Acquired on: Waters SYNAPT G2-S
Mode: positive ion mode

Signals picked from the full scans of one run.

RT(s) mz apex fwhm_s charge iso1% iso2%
417 239.163 1.3e3 79 - - -
417 365.193 1.2e3 21 - - -
417 401.215 1.1e3 33 - - -
417 519.254 1.0e3 24 - - -
417 243.212 7.1e2 37 - - -
417 463.193 7.0e2 40 - - -
421 149.133 1.3e3 69 - - -
421 455.224 1.1e3 28 - - -
421 507.220 8.6e2 25 - - -
421 263.127 7.6e2 28 - - -
429 339.268 1.7e3 23 - - -
429 163.148 1.6e3 20 - - -
429 483.251 1.0e3 15 - - -
429 153.066 4.4e2 15 - - -
429 457.240 3.3e2 23 - - -
432 289.178 7.9e2 23 - - -
432 267.194 7.1e2 20 - - -
432 339.177 5.7e2 15 - - -
432 129.070 4.5e2 15 - - -
432 291.195 4.2e2 40 - - -
432 471.253 3.6e2 31 - - -
432 280.097 2.6e2 43 - - -
437 297.185 5.0e2 28 - - -
437 257.114 4.5e2 35 - - -
437 136.048 2.8e2 80 - - -
437 116.974 2.7e2 48 - - -
441 469.239 6.1e2 28 - - -
441 225.149 3.6e2 40 - - -
441 279.193 2.6e2 72 - - -
441 137.964 2.1e2 67 - - -
445 115.964 1.7e3 137 - - -
445 303.157 5.9e2 28 - - -
445 140.993 3.8e2 84 - - -
445 193.130 3.2e2 76 - - -
445 321.204 2.0e2 48 - - -
449 288.920 2.5e2 36 - - -
449 385.176 2.5e2 60 - - -
453 323.182 1.2e3 15 - - -
453 449.249 9.6e2 20 - - -
453 310.271 4.7e2 24 - - -
453 174.090 3.2e2 87 - - -
453 213.110 3.1e2 80 - - -
453 110.009 2.1e2 20 - - -
457 277.178 5.0e2 28 - - -
457 361.143 2.5e2 43 - - -
457 178.123 2.3e2 64 - - -
457 119.957 1.8e2 23 - - -
457 259.117 1.5e2 36 - - -
460 317.135 5.3e2 20 - - -
460 345.202 3.9e2 48 - - -
465 239.089 4.4e2 60 - - -
465 171.119 3.2e2 36 - - -
465 152.071 2.0e2 43 - - -
465 287.104 1.5e2 33 - - -
468 236.168 5.1e2 31 - - -
468 466.298 3.5e2 21 - - -
468 114.980 2.6e2 56 - - -
468 289.126 1.8e2 33 - - -
473 293.173 4.9e2 48 - - -
473 143.982 3.5e2 56 - - -
473 167.987 3.4e2 31 - - -
473 311.219 2.0e2 39 - - -
473 242.925 1.9e2 39 - - -
473 307.226 1.6e2 33 - - -
477 293.207 7.1e2 28 - - -
481 307.187 1.8e3 23 - - -
481 117.960 8.0e2 141 - - -
481 230.142 4.9e2 44 - - -
481 141.067 2.9e2 52 - - -
481 134.068 2.6e2 52 - - -
485 259.167 1.3e3 16 1 15 -
485 283.187 8.1e2 15 - - -
485 351.213 7.7e2 20 - - -
485 207.098 2.5e2 28 - - -
485 243.120 2.4e2 33 - - -
485 305.206 1.7e2 33 - - -
488 100.510 4.5e2 51 - - -
488 112.967 3.7e2 87 - - -
488 221.115 2.8e2 69 - - -
488 125.971 2.6e2 24 - - -
488 148.112 2.3e2 39 - - -
488 200.200 2.1e2 24 - - -
488 291.192 1.8e2 39 - - -
488 215.088 1.8e2 39 - - -
493 249.183 1.0e3 24 - - -
493 282.219 4.9e2 43 - - -
493 102.955 3.6e2 84 - - -
493 245.101 3.5e2 67 - - -
493 132.056 3.3e2 48 - - -
493 226.159 3.1e2 52 - - -
493 101.965 2.5e2 67 - - -
493 337.176 1.9e2 23 - - -
493 125.091 1.9e2 36 - - -
493 224.031 1.9e2 15 - - -
496 141.984 1.4e3 144 - - -
496 271.187 8.2e2 20 - - -
496 268.299 3.7e2 20 - - -
496 195.087 3.0e2 41 - - -
496 138.103 2.5e2 33 - - -
501 286.310 1.8e3 12 - - -
501 436.344 9.9e2 16 - - -
501 156.042 7.8e2 109 - - -
501 320.255 6.8e2 16 - - -
501 321.203 5.1e2 16 - - -
501 201.074 4.0e2 28 - - -
501 133.975 3.1e2 35 - - -
501 319.222 2.8e2 31 - - -
501 215.889 2.1e2 36 - - -
504 143.960 4.4e2 39 - - -
504 157.083 2.8e2 24 - - -
504 145.955 2.7e2 60 - - -
504 263.237 2.1e2 31 - - -
509 133.064 1.3e3 140 - - -
509 235.205 3.5e2 31 - - -
509 109.076 3.1e2 35 - - -
509 125.071 1.8e2 36 - - -
513 126.960 6.3e2 84 - - -
513 165.991 5.7e2 65 - - -
513 105.034 4.8e2 12 - - -
513 123.092 2.6e2 48 - - -
516 360.361 1.1e3 24 - - -
521 317.208 1.5e3 25 - - -
521 395.240 1.3e3 33 - - -
521 171.149 1.2e3 79 - - -
524 177.113 1.2e3 17 - - -
524 124.965 1.2e3 117 - - -
524 478.277 1.2e3 28 - - -
524 133.086 1.1e3 24 - - -
524 279.192 1.1e3 12 - - -
529 650.904 1.4e3 20 - - -
537 561.398 1.1e3 12 - - -
537 100.511 5.0e2 20 - - -
537 235.206 2.4e2 28 - - -
541 291.229 1.5e3 17 - - -
541 343.132 1.1e3 28 - - -
541 343.222 9.4e2 24 - - -
541 359.105 4.8e2 20 - - -
544 282.279 1.7e3 15 - - -
544 363.250 1.0e3 15 - - -
549 550.430 1.5e3 28 - - -
549 399.213 6.3e2 17 - - -
549 311.218 6.3e2 28 - - -
549 181.072 5.9e2 48 - - -
549 242.847 5.8e2 73 - - -
549 707.489 4.0e2 21 - - -
553 619.437 1.2e3 32 - - -
553 526.430 1.1e3 17 - - -
553 305.245 1.1e3 28 - - -
553 357.239 9.6e2 28 - - -
553 570.456 6.8e2 17 - - -
553 614.482 5.0e2 28 - - -
553 144.102 3.2e2 84 - - -
553 354.287 2.9e2 17 - - -
557 575.411 1.5e3 25 1 32 -
557 489.317 1.1e3 21 - - -
557 482.405 1.0e3 20 - - -
557 377.324 9.4e2 17 - - -
557 307.224 4.0e2 24 - - -
557 118.065 4.0e2 207 - - -
557 345.240 3.9e2 28 - - -
557 633.451 3.1e2 17 - - -
557 134.071 2.9e2 40 - - -
557 329.207 2.9e2 28 - - -
557 335.218 2.8e2 28 - - -
557 339.154 2.3e2 37 - - -
561 447.269 1.1e3 25 - - -
561 622.469 7.9e2 24 - - -
561 333.275 7.2e2 36 - - -
561 350.255 6.8e2 72 - - -
561 195.123 4.6e2 109 - - -
561 421.351 4.6e2 28 - - -
561 338.341 3.0e2 53 - - -
561 153.066 2.8e2 45 - - -
561 283.262 2.8e2 73 - - -
561 194.127 2.3e2 21 - - -
561 152.071 1.9e2 53 - - -
566 319.259 7.6e2 15 - - -
566 252.876 7.5e2 88 - - -
566 497.394 5.7e2 12 - - -
566 136.022 5.3e2 68 - - -
566 304.299 5.1e2 56 - - -
566 427.245 5.1e2 17 - - -
566 351.251 4.8e2 36 - - -
566 545.401 3.9e2 20 - - -
566 273.130 3.2e2 28 - - -
566 151.086 3.2e2 28 - - -
566 208.133 3.1e2 53 - - -
566 267.097 2.8e2 48 - - -
566 284.812 2.5e2 45 - - -
566 178.098 2.4e2 41 - - -
569 373.231 1.4e3 25 - - -
569 187.126 1.4e3 212 - - -
569 199.181 1.1e3 288 - - -
569 735.520 9.6e2 20 - - -
569 220.111 7.0e2 113 - - -
569 320.864 5.6e2 73 - - -
569 609.362 5.6e2 32 - - -
569 333.333 3.8e2 36 - - -
569 221.116 3.4e2 81 - - -
569 325.235 3.4e2 36 - - -
